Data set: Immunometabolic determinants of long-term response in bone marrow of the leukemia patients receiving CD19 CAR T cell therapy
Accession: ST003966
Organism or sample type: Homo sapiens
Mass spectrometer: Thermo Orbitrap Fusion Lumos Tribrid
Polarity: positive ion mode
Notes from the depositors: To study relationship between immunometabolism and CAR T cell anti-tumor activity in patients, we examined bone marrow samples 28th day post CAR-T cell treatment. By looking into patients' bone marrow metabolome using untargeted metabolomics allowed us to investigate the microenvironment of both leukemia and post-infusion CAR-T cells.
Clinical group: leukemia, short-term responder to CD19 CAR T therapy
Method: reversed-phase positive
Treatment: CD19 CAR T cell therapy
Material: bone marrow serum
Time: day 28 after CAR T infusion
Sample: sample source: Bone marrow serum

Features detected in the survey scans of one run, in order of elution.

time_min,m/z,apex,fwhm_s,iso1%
11.65,561.4868,8.2e5,3,-
11.66,284.2949,2.9e6,4,-
11.66,503.4087,1.4e6,9,-
11.66,175.9546,1.0e6,5,-
11.67,593.4766,2.1e6,7,45
11.67,569.4304,8.7e5,3,-
11.68,355.0699,3.6e6,3,-
11.68,371.1012,3.2e6,3,28
11.68,445.1199,1.4e6,2,-
11.69,656.2260,4.3e6,3,62
11.69,223.0638,1.2e6,3,-
11.69,756.7318,9.8e5,10,-
11.70,777.5408,1.5e6,9,-
11.70,823.5728,1.5e6,6,-
11.70,773.9413,1.3e6,6,-
11.70,811.9658,1.2e6,7,-
11.70,718.7089,1.1e6,4,-
11.70,832.5793,1.1e6,7,-
11.70,744.5206,1.0e6,2,-
11.70,844.5874,9.8e5,6,-
11.70,728.5073,9.8e5,2,-
11.70,785.9508,9.6e5,10,-
11.71,122.0964,6.1e6,4,-
11.71,575.4667,2.1e6,8,-
11.71,794.5554,1.6e6,9,-
11.71,698.0935,1.1e6,4,-
11.71,727.1127,1.0e6,7,-
11.71,745.5198,1.0e6,10,-
11.71,728.3417,9.4e5,6,-
11.72,125.0902,2.9e6,4,-
11.72,578.4858,2.2e6,11,-
11.72,747.7258,1.4e6,11,-
11.72,765.3363,1.1e6,7,-
11.72,744.7237,9.8e5,8,-
11.72,752.8571,9.2e5,4,-
11.72,762.3654,8.7e5,7,-
11.72,755.5273,8.3e5,3,-
11.72,715.7048,8.1e5,3,-
11.73,595.4932,3.2e6,11,41
11.73,374.2537,1.9e6,71,-
